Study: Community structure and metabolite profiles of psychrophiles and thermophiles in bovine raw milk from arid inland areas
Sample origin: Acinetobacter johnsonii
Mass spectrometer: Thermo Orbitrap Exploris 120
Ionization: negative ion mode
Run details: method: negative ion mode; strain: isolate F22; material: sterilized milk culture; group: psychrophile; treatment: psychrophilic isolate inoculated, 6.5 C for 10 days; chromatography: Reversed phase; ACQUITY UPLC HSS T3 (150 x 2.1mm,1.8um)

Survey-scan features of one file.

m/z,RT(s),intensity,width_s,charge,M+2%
238.0841,314,1.2e4,6,-,-
301.2391,314,1.1e4,4,-,-
843.1599,314,2.0e4,3,-,-
100.9263,314,1.4e4,16,-,-
154.9661,314,1.2e4,10,-,-
150.9983,314,1.1e4,13,-,-
828.5766,314,1.1e4,3,-,-
196.8539,314,1.0e4,3,-,-
327.2913,314,1.0e4,2,-,-
355.1954,314,1.7e4,5,-,-
404.9812,314,1.7e4,4,-,-
111.0091,314,1.6e4,17,-,-
212.8353,314,1.3e4,3,-,-
137.9870,314,1.2e4,8,-,-
102.9341,314,1.0e4,3,-,-
227.1658,314,1.0e4,5,-,-
105.0197,315,1.5e4,4,-,-
833.6647,315,1.1e4,3,-,-
198.9547,315,1.1e4,1,-,-
379.2695,315,1.5e4,4,-,-
476.0373,315,1.1e4,4,-,-
384.3570,315,1.0e4,1,-,-
114.9349,315,1.4e5,2,-,-
321.2209,315,5.3e4,2,-,-
427.0336,315,2.8e4,4,-,-
671.0413,315,1.7e4,3,-,-
297.0480,315,1.5e4,2,-,-
156.0671,315,1.4e4,4,-,-
258.9998,315,1.3e4,16,-,-
827.5661,315,1.1e4,2,-,-
197.9103,315,1.0e4,2,-,-
184.9733,315,9.7e3,2,-,-
307.1591,315,3.4e4,2,-,-
571.1151,315,2.0e4,5,-,-
541.0761,315,1.6e4,8,-,-
146.9662,315,1.5e4,9,-,-
859.6317,315,1.0e4,3,-,-
472.2415,316,1.7e4,7,-,-
534.0064,316,1.4e4,3,-,-
635.1277,316,5.0e4,3,1,-
963.4100,316,3.1e4,3,1,-
735.0535,316,3.0e4,3,-,-
497.0292,316,1.8e4,13,-,-
658.0134,316,1.7e4,3,-,-
387.9710,316,1.2e4,2,-,-
309.2080,316,1.1e4,3,-,-
324.1648,316,2.3e4,1,-,-
544.1039,316,1.9e4,9,-,-
538.9870,316,1.8e4,13,-,-
182.0100,316,1.5e4,23,-,-
325.2029,316,1.1e4,4,-,-
337.0077,317,4.3e4,2,-,-
304.9818,317,2.6e4,2,-,-
256.8469,317,2.2e4,18,-,-
535.0036,317,2.0e4,8,-,-
591.4651,317,1.7e4,7,-,-
229.1815,317,1.7e4,2,-,-
698.1236,317,1.5e4,2,-,-
187.1092,317,1.2e4,3,-,-
201.0470,317,1.1e4,2,-,-
311.2236,317,8.3e4,13,-,-
309.1539,317,2.9e4,12,-,-
257.1765,317,2.8e4,2,-,-
357.1019,317,2.4e4,2,-,-
154.9991,317,1.7e4,15,-,-
185.1915,317,1.4e4,1,-,-
119.9474,317,1.3e4,5,-,-
130.0595,317,1.1e4,2,-,-
659.0107,317,9.6e3,3,-,-
305.1192,317,7.5e4,3,-,-
351.1246,317,2.1e4,3,-,-
626.2764,317,1.9e4,3,-,-
341.0958,317,1.8e4,3,-,-
126.0313,317,1.3e4,15,-,-
195.9141,317,1.2e4,6,-,-
307.1924,317,1.1e4,3,-,-
653.1633,317,1.1e4,5,-,-
174.8876,317,1.0e4,3,-,-
387.2874,318,1.4e5,3,1,-
118.9272,318,7.6e4,2,-,-
215.0519,318,2.0e4,3,-,-
885.1029,318,1.4e4,1,-,-
216.9451,318,1.1e4,2,-,-
801.5504,318,9.6e3,3,-,-
411.1615,318,7.6e4,3,1,-
785.1777,318,4.2e4,3,-,-
527.1822,318,2.1e4,4,-,-
474.1569,318,2.1e4,3,-,-
526.0929,318,1.6e4,5,-,-
215.0333,318,1.6e4,14,-,-
708.2364,318,1.5e4,2,-,-
586.3289,318,1.2e4,8,-,-
971.1854,318,1.2e4,1,-,-
737.1605,318,7.1e4,3,1,-
500.0571,318,2.2e4,7,-,-
457.1670,318,1.5e4,2,-,-
258.0238,318,1.1e4,3,-,-
213.0262,318,1.8e4,1,-,-
475.2008,318,1.6e4,13,-,-
130.0514,318,1.4e4,2,-,-
450.9126,318,1.4e4,1,-,-
194.9890,318,1.1e4,4,-,-
263.1659,318,1.1e4,2,-,-
447.2198,318,1.0e4,2,-,-
394.0180,319,1.5e4,9,-,-
674.4850,319,9.7e3,2,-,-
474.0398,319,2.3e4,7,-,-
576.1871,319,1.8e4,7,-,-
391.2528,319,1.5e4,5,-,-
351.0351,319,7.9e4,2,1,44
315.0585,319,3.9e4,3,-,-
509.1715,319,2.3e4,11,-,-
122.0000,319,1.9e4,9,-,-
109.0047,320,5.1e4,29,-,-
283.1922,320,5.0e4,5,-,-
378.0539,320,2.0e4,2,-,-
214.8332,320,1.4e4,11,-,-
217.8544,320,1.4e5,4,-,-
328.1693,320,5.8e4,3,-,-
218.8529,320,4.8e4,3,-,-
394.8684,320,3.0e4,5,-,-
789.4882,320,2.9e4,2,-,-
355.1884,320,2.7e4,1,-,-
299.7771,320,2.7e4,2,-,-
833.6641,320,1.9e4,3,-,-
142.9294,320,1.8e4,9,-,-
525.0944,320,1.6e4,11,-,-
180.9900,320,1.4e4,3,-,-
727.2553,320,1.7e5,2,1,42
333.1362,320,1.4e5,2,-,-
685.2082,320,1.2e5,2,1,39
101.0248,320,9.3e4,55,-,-
397.0783,320,8.7e4,3,1,-
405.0663,320,7.4e4,3,1,-
522.2506,320,7.3e4,2,-,-
604.3946,320,7.2e4,1,-,-
349.1921,320,5.7e4,2,-,-
122.0251,320,5.2e4,89,-,-
363.0789,320,5.2e4,2,-,-
531.1193,320,5.0e4,2,-,-
153.0198,320,4.5e4,42,-,-
671.4673,320,3.5e4,2,-,-
699.2933,320,3.4e4,4,-,-
363.1160,320,3.2e4,2,-,-
675.4022,320,3.0e4,3,-,-
419.0517,320,3.0e4,21,-,-
325.1041,320,2.9e4,2,-,-
464.9992,320,2.9e4,1,-,-
305.1413,320,2.9e4,2,-,-
270.9770,320,2.8e4,26,-,-
483.1214,320,2.8e4,1,-,-
215.8773,320,2.4e4,2,-,-
153.8691,320,2.2e4,3,-,-
271.1205,320,1.7e4,5,-,-
742.5425,320,1.6e4,4,-,-
451.0593,320,1.6e4,2,-,-
531.3045,320,1.7e5,2,1,-
558.3485,320,1.6e5,2,1,-
277.1815,320,1.5e5,3,1,-
553.2019,320,1.0e5,2,1,-
703.2186,320,1.0e5,2,1,37
395.1064,320,9.5e4,2,1,-
576.3634,320,8.7e4,1,-,-
323.1073,320,8.0e4,3,-,-
315.8947,320,7.9e4,53,-,-
379.1294,320,7.7e4,2,1,-
805.2323,320,7.5e4,2,1,34
316.7796,320,6.9e4,2,-,-
561.0994,320,6.1e4,2,-,-
199.8515,320,5.7e4,3,-,-
607.2666,320,5.2e4,3,-,-
238.8922,320,3.0e4,5,-,-
489.1795,320,2.9e4,1,-,-
312.2271,320,2.8e4,11,-,-
447.1182,320,2.6e4,2,-,-
405.2320,320,2.6e4,3,-,-
298.8803,320,2.4e4,6,-,-
293.1883,320,2.2e4,5,-,-
355.1121,320,1.8e4,4,-,-
147.0303,320,1.8e4,9,-,-
350.1260,321,9.2e4,3,-,-
214.8599,321,7.0e4,4,-,-
397.0266,321,5.1e4,2,-,-
597.4244,321,4.8e4,2,1,-
292.8375,321,4.8e4,3,-,-
314.8967,321,3.6e4,2,-,-
563.3100,321,3.5e4,2,-,-
376.8580,321,3.1e4,4,-,-
173.0509,321,2.9e4,2,-,-
467.0367,321,2.7e4,2,-,-
299.2235,321,2.7e4,5,-,-
182.9939,321,2.5e4,4,-,-
239.0680,321,2.3e4,4,-,-
166.9990,321,2.2e4,16,-,-
234.8206,321,2.1e4,3,-,-
114.0564,321,1.7e4,12,-,-
327.2549,321,1.7e4,8,-,-
105.0197,321,1.5e4,2,-,-
223.0981,321,3.9e4,2,-,-
237.9171,321,3.1e4,10,-,-
230.9867,321,2.9e4,2,-,-
407.2479,321,2.8e4,14,-,-
466.0297,321,2.1e4,4,-,-
173.0823,321,1.8e4,9,-,-
277.8290,321,1.6e4,2,-,-
319.0492,321,7.3e4,2,1,-
223.0290,321,5.4e4,4,-,-
125.0248,321,3.2e4,74,-,-
670.4229,321,2.6e4,1,-,-
219.1235,321,2.4e4,1,-,-
200.9868,321,2.2e4,6,-,-
183.0053,321,2.0e4,11,-,-
152.0357,321,2.0e4,4,-,-
116.0357,321,2.0e4,3,-,-
179.9894,322,2.7e4,8,-,-
212.8353,322,1.3e4,2,-,-
166.0514,322,8.2e4,3,-,-
275.0421,322,6.8e4,3,-,-
554.9988,322,3.2e4,7,-,-
182.0099,322,2.5e4,2,-,-
255.9687,322,2.3e4,17,-,-
312.0958,322,2.0e4,8,-,-
119.0353,322,1.9e4,3,-,-
594.9649,322,7.5e4,2,-,-
460.0108,322,3.6e4,28,-,-
215.8774,322,2.2e4,2,-,-
194.8563,322,1.7e4,2,-,-
138.8904,322,1.4e4,3,-,-
169.0147,322,1.5e5,76,-,-
570.3319,322,7.7e4,3,1,-
473.0391,322,6.9e4,17,-,-
194.8947,322,2.4e4,7,-,-
429.1989,322,2.3e4,4,-,-
275.1692,322,2.1e4,2,-,-
803.5660,322,1.7e4,3,-,-
657.2468,322,1.6e4,1,-,-
129.0561,323,1.0e5,25,-,-
177.9036,323,6.4e4,77,-,-
536.9878,323,6.1e4,25,-,-
269.0285,323,4.4e4,18,-,-
533.0064,323,3.1e4,8,-,-
291.1987,323,2.9e4,4,-,-
587.1260,323,1.6e4,4,-,-
164.0721,323,1.6e4,4,-,-
517.2033,323,1.5e4,1,-,-
949.1141,323,1.4e4,3,-,-
477.0207,323,8.9e4,33,-,-
849.1902,323,6.2e4,2,-,-
475.0363,323,5.7e4,4,-,-
461.0085,323,2.1e4,22,-,-
325.1490,323,2.0e4,1,-,-
212.1045,323,1.8e4,6,-,-
510.1737,323,1.4e4,5,-,-
275.0545,323,1.4e4,2,-,-
387.9711,323,2.0e4,4,-,-
406.9789,323,1.6e4,4,-,-
146.9663,323,1.3e4,4,-,-
146.9231,323,1.1e4,2,-,-
699.1402,324,4.9e4,2,-,-
635.1264,324,3.1e4,4,-,-
799.0659,324,2.9e4,2,-,-
474.0398,324,2.4e4,7,-,-
238.0839,324,2.2e4,5,-,-
904.5397,324,1.9e4,3,-,-
154.9660,324,1.7e4,4,-,-
156.0672,324,1.4e4,2,-,-
263.1658,324,1.3e4,2,-,-
411.1616,324,5.3e4,3,-,-
407.0879,324,4.0e4,23,-,-
901.0980,324,2.3e4,2,-,-
226.0726,324,1.9e4,2,-,-
154.9990,324,1.9e4,2,-,-
762.1365,324,1.8e4,2,-,-
538.9866,324,1.7e4,3,-,-
258.9996,324,1.7e4,2,-,-
230.9094,324,1.5e4,4,-,-
183.1032,324,1.3e4,6,-,-
801.1730,324,8.7e4,3,1,-
277.1450,324,1.7e4,4,-,-
971.1859,324,2.5e4,3,-,-
518.9770,324,1.4e4,3,-,-
399.2761,324,1.3e4,2,-,-
118.9273,325,8.2e4,15,-,-
658.0141,325,2.1e4,6,-,-
288.0451,325,1.9e4,6,-,-
318.2657,325,1.8e4,3,-,-
823.5830,325,1.5e4,3,-,-
534.0078,325,1.3e4,2,-,-
383.0719,325,1.2e5,3,-,-
349.0086,325,1.2e4,2,-,-
537.9890,325,3.5e4,8,-,-
367.1922,325,2.0e4,2,-,-
303.0042,325,1.7e4,8,-,-
363.0655,325,1.7e4,2,-,-
373.0445,325,1.5e4,3,-,-
459.0097,326,9.1e4,37,-,-
440.2431,326,7.9e4,3,1,25
522.2026,326,6.1e4,3,1,-
450.2720,326,3.9e4,3,-,-
467.2621,326,3.7e4,3,-,-
284.2237,326,1.9e4,1,-,-
329.1533,326,1.5e4,6,-,-
640.0027,326,1.3e4,2,-,-
327.2914,326,1.3e4,2,-,-
307.1923,326,2.5e4,4,-,-
213.0562,326,2.5e4,8,-,-
600.0449,326,2.4e4,15,-,-
828.5773,326,1.5e4,2,-,-
906.5059,326,1.4e4,2,-,-
183.0304,326,2.6e4,8,-,-
479.0194,326,2.4e4,6,-,-
174.8876,326,1.8e4,8,-,-
198.9547,326,1.7e4,3,-,-
528.1832,326,1.6e4,7,-,-
298.2477,326,1.6e4,2,-,-
405.2324,326,1.5e4,3,-,-
214.8330,326,1.4e4,3,-,-
356.1723,326,1.2e4,2,-,-
114.9350,327,1.3e5,2,-,-
918.5248,327,6.0e4,3,1,51
370.1616,327,2.1e4,8,-,-
201.9067,327,1.7e4,8,-,-
147.0304,327,1.5e4,4,-,-
213.9643,327,1.4e4,6,-,-
103.0405,327,1.1e4,2,-,-
275.0541,327,1.0e4,1,-,-
286.9871,327,2.2e4,14,-,-
504.0565,327,2.1e4,7,-,-
177.0409,327,1.9e4,4,-,-
199.1345,327,1.5e4,6,-,-
180.9897,327,1.2e4,5,-,-
101.9341,327,1.3e5,18,-,-
256.8470,327,2.8e4,21,-,-
517.2033,327,2.4e4,1,-,-
555.1788,327,1.8e4,6,-,-
300.2548,327,1.6e4,5,-,-
531.1197,327,1.6e4,3,-,-
788.5460,327,1.4e4,5,-,-
603.0733,327,1.3e4,4,-,-
340.9589,327,1.7e4,2,-,-
316.7799,327,1.6e4,3,-,-
197.0224,327,1.6e4,5,-,-
173.9578,327,1.5e4,4,-,-
129.0561,328,1.0e5,21,-,-
478.0216,328,3.8e4,20,-,-
330.9199,328,2.5e4,17,-,-
737.1598,328,1.5e4,4,-,-
193.0512,328,1.5e4,2,-,-
130.9840,328,1.4e4,3,-,-
185.0095,328,1.4e4,3,-,-
932.5414,328,6.5e4,3,1,60
489.2147,328,3.4e4,3,-,-
258.9998,328,2.0e4,4,-,-
291.1983,328,1.8e4,2,-,-
913.2017,328,4.1e4,3,1,-
355.1589,328,2.2e4,11,-,-
238.0841,328,2.0e4,3,-,-
338.9856,328,1.9e4,2,-,-
255.9688,328,1.9e4,3,-,-
659.0123,328,1.8e4,6,-,-
155.0104,328,1.8e4,4,-,-
155.8661,328,1.6e4,5,-,-
587.3303,328,1.6e4,2,-,-
152.0357,328,1.6e4,5,-,-
193.0356,328,1.2e4,2,-,-
165.0198,329,7.2e4,81,-,-
285.0660,329,6.9e4,2,-,-
119.0353,329,1.8e4,7,-,-
311.1581,329,1.7e4,6,-,-
276.9322,329,1.7e4,4,-,-
404.1054,329,1.5e4,6,-,-
154.9990,329,1.3e4,2,-,-
224.0277,329,1.5e5,3,1,-
225.0258,329,1.3e5,2,-,-
255.1972,329,3.7e4,4,-,-
965.1106,329,2.2e4,1,-,-
848.6518,329,2.0e4,6,-,-
318.2658,329,2.0e4,8,-,-
161.9361,329,1.8e4,6,-,-
842.5934,329,1.8e4,5,-,-
272.9621,329,1.8e4,2,-,-
130.0513,329,1.5e4,5,-,-
208.9613,329,1.5e4,5,-,-
146.9223,329,1.4e4,2,-,-
255.0653,329,1.4e4,2,-,-
642.0941,329,1.1e4,2,-,-
501.0562,329,1.7e5,29,-,-
865.1851,329,8.4e4,2,-,-
323.1695,329,5.9e4,9,-,-
459.0457,329,2.5e4,25,-,-
242.1768,329,2.4e4,16,-,-
198.9889,329,2.2e4,15,-,-
382.9889,329,2.1e4,11,-,-
159.0303,329,2.0e4,6,-,-
299.0993,329,2.0e4,5,-,-
423.1825,329,1.9e4,5,-,-
519.2626,329,1.7e4,2,-,-
503.1003,329,1.7e4,5,-,-
450.1673,329,1.1e4,3,-,-
389.1895,329,6.7e4,2,1,-
